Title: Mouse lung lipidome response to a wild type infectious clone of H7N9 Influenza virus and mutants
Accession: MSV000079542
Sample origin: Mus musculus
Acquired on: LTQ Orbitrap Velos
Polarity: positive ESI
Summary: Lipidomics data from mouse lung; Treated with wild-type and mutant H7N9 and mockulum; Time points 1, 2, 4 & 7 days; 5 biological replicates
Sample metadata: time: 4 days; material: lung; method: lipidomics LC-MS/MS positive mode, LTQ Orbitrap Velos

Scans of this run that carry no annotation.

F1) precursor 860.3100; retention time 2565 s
842.5161 279
822.4231 48
816.9807 54
802.5721 529
800.5100 64
773.5641 198
772.4722 85
771.5593 45
762.5737 51
761.6302 66
755.4240 64
740.4298 52
693.6987 44
675.5560 999
674.5270 231
673.5806 47
653.6268 90
649.5593 50
640.4363 42
600.6212 211
599.5088 71
595.3424 45
590.4870 54
575.6259 54
562.3468 115
518.8614 63
207.9428 41

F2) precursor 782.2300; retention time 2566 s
782.2250 999
747.1548 49
641.5990 9
508.1026 7
507.1558 7
449.2133 7
433.1570 5
375.1252 7
183.9968 25

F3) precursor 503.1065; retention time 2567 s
415.0365 263
359.0286 183
344.9761 466
341.0174 130
326.9657 145
299.0616 726
281.0510 707
239.0949 98
221.0840 197
167.0553 191
149.0448 999
147.0655 73

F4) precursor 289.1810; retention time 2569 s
273.0304 638
272.1914 316
271.2118 999
269.1766 63
261.1943 154
257.2330 46
253.1368 65
244.1824 494
233.2504 51
231.2397 49
227.2056 222
226.1626 202
224.9856 190
219.1369 43
213.1493 338
207.2226 69
205.1156 415
202.2290 148
201.2217 48
189.0999 149
165.1398 42
153.1527 87
149.1868 88
145.0108 70
107.1337 262
106.1188 521
88.0882 270
85.0601 76

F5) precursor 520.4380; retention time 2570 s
504.1820 999
503.4006 542
502.4323 602
501.5874 150
485.4550 72
484.4536 48
476.5503 64
475.3626 787
474.3312 73
464.3492 62
460.4472 67
457.3896 229
447.3998 120
439.4268 79
430.1585 177
419.3011 50
416.2593 87
415.3535 60
390.4080 93
349.1575 58
334.3435 54
307.3038 57
303.2336 54
282.0927 301
281.0207 309
184.1069 65
155.0364 215
137.1609 49

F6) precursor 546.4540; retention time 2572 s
529.4059 274
528.4521 140
447.3189 999

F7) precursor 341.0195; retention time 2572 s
341.0178 999
324.9868 883

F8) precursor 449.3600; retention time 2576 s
433.1703 100
431.3628 93
313.2194 118
309.2360 199
308.1705 130
291.0869 999
290.1130 995
289.1420 373
288.1001 50
148.9808 49
143.0796 172
142.0257 564
141.0240 738
100.0815 89
99.0600 202
86.1023 87
85.0904 205

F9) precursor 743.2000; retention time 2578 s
725.5856 801
724.6422 209
708.9336 54
707.4167 93
699.4843 57
685.4275 99
684.2877 98
683.5734 126
682.8549 110
645.4860 111
644.4100 57
613.5247 90
602.5173 999
601.4042 387
594.6637 112
587.5001 67
571.5555 430
558.5405 59
549.4550 176
518.2864 81
384.8645 61
383.2438 341
382.1843 842
365.1221 67
338.1595 54
325.0239 67
194.8936 73
184.1354 134

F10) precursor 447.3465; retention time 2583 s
307.1782 167
289.1196 999
141.1117 561
99.0852 127
85.0879 137

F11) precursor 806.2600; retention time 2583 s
743.1188 999
741.6180 51
521.1842 133
520.3419 98
505.1459 607
504.2856 388
503.0926 242
447.1598 273
446.1813 128
445.1777 216
431.1909 402
430.1653 230
429.2301 321
389.0692 70
373.1680 231
372.1576 151
371.1744 378
357.1404 215
356.0571 145
355.1328 176
341.1139 57
299.2469 60
297.1398 99
283.0606 120
282.1565 130
281.0546 299
267.1161 64
223.1550 79

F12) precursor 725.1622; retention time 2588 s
707.6561 649
706.5273 480
680.5193 135
679.6705 154
667.5610 120
666.5782 629
665.5300 541
662.6362 120
661.7505 266
627.7201 999
626.3453 138
605.6733 198
589.6589 221
584.6301 119
553.4910 215
540.5342 186
493.2652 116
463.3820 156
455.4109 126
429.1782 142
397.3221 128
396.3924 126
365.3680 288
364.4344 123
353.1577 113
343.3348 117
301.2980 115
184.1480 136

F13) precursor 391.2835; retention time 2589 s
373.3458 47
279.0931 999
261.1866 146
166.9609 218
148.9655 977
113.0617 351
71.0656 126

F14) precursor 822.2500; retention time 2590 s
679.3145 50
649.5050 87
602.6791 52
574.0242 57
553.6528 61
509.0608 60
501.7015 50
489.4840 54
435.4401 56
270.7020 47
244.0468 63
222.0131 256
197.0056 66
195.0028 393
184.0730 999
169.9424 57
118.0549 52
115.9118 60

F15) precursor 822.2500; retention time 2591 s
805.8573 161
804.6301 539
803.6902 276
766.4581 65
763.6982 103
762.5997 63
759.7798 95
735.4716 74
720.5710 66
650.5519 269
649.6420 999
648.6095 142
647.6128 204
637.6703 209
627.7275 168
626.4774 116
622.6443 98
575.7056 155
552.9866 66
483.3301 72
459.2729 163
371.1815 92
357.1912 111
355.2684 63
223.0233 82
222.0214 197
195.0389 136
184.1252 111

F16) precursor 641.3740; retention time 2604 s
624.3302 68
623.5580 200
596.4812 71
595.5815 68
583.2786 52
582.1595 47
581.3643 42
579.5119 43
578.3396 134
469.4027 43
456.3607 73
341.3553 67
282.0769 50
194.9490 999

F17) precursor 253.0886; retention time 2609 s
236.0193 46
235.2040 999
225.1604 72
217.1420 190
210.9803 896
210.1205 89
207.1782 125
197.1677 106
196.0498 46
194.9928 625
193.0497 167
177.0517 49
168.9483 110
151.1660 72
59.0787 400

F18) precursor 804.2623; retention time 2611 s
741.0673 665
519.1649 202
503.0820 999
445.0591 430
429.0587 505
389.1481 61
371.0699 566
355.0479 315
341.0723 148
297.0411 153
280.9551 371
266.9707 94

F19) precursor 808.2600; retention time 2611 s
790.6864 53
789.8214 56
744.9424 289
727.0863 50
721.5968 46
667.7128 47
623.5172 999
521.1772 83
507.1326 149
506.1774 108
505.1558 152
504.1117 44
449.0855 95
448.2096 59
447.2131 73
446.2922 57
433.1613 60
432.0579 89
431.1991 70
430.0706 64
375.1352 48
374.1580 91
373.1086 102
357.0919 75
356.1192 60
283.0122 107
281.0858 47
183.9485 129

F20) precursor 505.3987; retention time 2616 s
497.1100 141
489.1453 149
488.4524 138
487.4891 599
460.9892 65
460.2386 999
445.3470 96
429.1692 61
417.2313 64
378.2523 63
283.0983 249
282.0409 62
281.1337 201
221.0558 54
194.9448 41
155.0591 46
153.0296 44

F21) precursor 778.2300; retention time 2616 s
743.1639 999
742.0580 81
521.2312 92
505.1630 289
504.2438 63
503.1088 112
447.0703 128
446.1804 59
445.0842 66
431.0865 104
430.1079 48
429.0827 74
373.1786 118
372.0746 89
371.1153 103
357.1132 94
356.1371 43
355.1766 71
298.2515 52
297.1055 51
283.0669 55
282.0651 60
281.0012 97
184.0134 219

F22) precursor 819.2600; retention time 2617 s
711.8212 65
647.4941 119
614.0391 65
602.5200 278
575.5038 158
568.3932 55
556.3529 59
523.9979 78
467.3152 61
448.3370 65
341.0960 56
334.1765 53
304.8456 71
278.0914 56
198.9742 198
195.0025 999
185.1979 70
184.0737 200
124.8616 65
108.1115 58
102.0561 67

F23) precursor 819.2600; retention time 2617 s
801.6564 47
774.4487 48
773.5637 40
647.5382 848
634.6661 94
633.5184 107
625.6505 82
602.5558 999
601.5902 702
575.6022 496
194.9313 50

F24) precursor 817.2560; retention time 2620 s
704.9918 42
632.5834 47
619.2903 47
392.9453 47
344.7100 40
279.7954 50
272.9713 50
198.9738 999
195.0025 69
185.0776 98
184.0730 919
108.0738 48
91.0691 40

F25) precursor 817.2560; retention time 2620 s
799.5923 294
798.7251 338
771.5697 90
770.7041 70
758.4357 77
756.8147 147
743.4929 80
742.5016 111
729.3785 79
663.6033 138
645.5865 421
641.6553 153
632.6061 616
631.5269 999
630.0161 91
624.5806 166
600.6024 640
599.5983 800
535.3043 173
521.3247 63
514.3497 68
513.3226 121
473.2141 78
465.2672 77
463.3294 72
198.8744 562
185.0588 121
184.0520 466

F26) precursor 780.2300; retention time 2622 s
198.9729 41
185.0770 145
184.0731 999

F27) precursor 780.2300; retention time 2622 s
762.5485 284
761.6812 81
745.1366 999
743.7655 94
735.3285 222
721.5360 230
639.5654 247
563.5338 689
523.2310 77
521.2207 82
507.1458 188
506.2316 160
505.1760 228
504.1671 87
449.1438 71
447.2171 92
432.3451 66
431.0022 68
389.2198 58
375.2178 57
373.1251 122
372.0564 89
357.0333 59
356.0851 57
282.9949 93
281.9901 74
185.0598 96
183.9687 555

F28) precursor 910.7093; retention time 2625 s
893.5122 308
892.6954 472
875.6744 159
851.7275 160
850.4222 183
824.6761 156
823.5320 433
816.7338 100
792.5770 170
791.5076 735
769.7346 123
762.4681 112
749.5581 97
725.6343 368
655.4819 103
651.4990 237
650.5398 999
649.5657 186
648.3253 123
628.4785 199
605.3929 176
602.3988 185
583.6056 110
432.1577 111
431.1093 284
355.1440 102
343.1371 99
283.0071 316

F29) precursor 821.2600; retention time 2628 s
648.4981 50
622.4969 56
621.4874 80
313.2745 43
222.0135 999
196.0083 40
195.0024 350
184.0732 264
124.0371 49
120.9660 112

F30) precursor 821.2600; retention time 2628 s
803.6246 472
802.7455 171
775.5194 87
762.5709 84
761.5134 188
720.6075 138
719.5966 325
649.5139 266
648.5778 999
647.6572 89
636.6814 91
626.8579 288
622.6284 145
621.5907 272
604.7037 186
603.5894 455
602.6420 196
601.5819 96
599.5763 116
577.6149 379
576.5515 666
575.4705 199
483.3517 77
433.2838 85
340.2784 133
339.2687 361
221.9723 621
195.0019 85
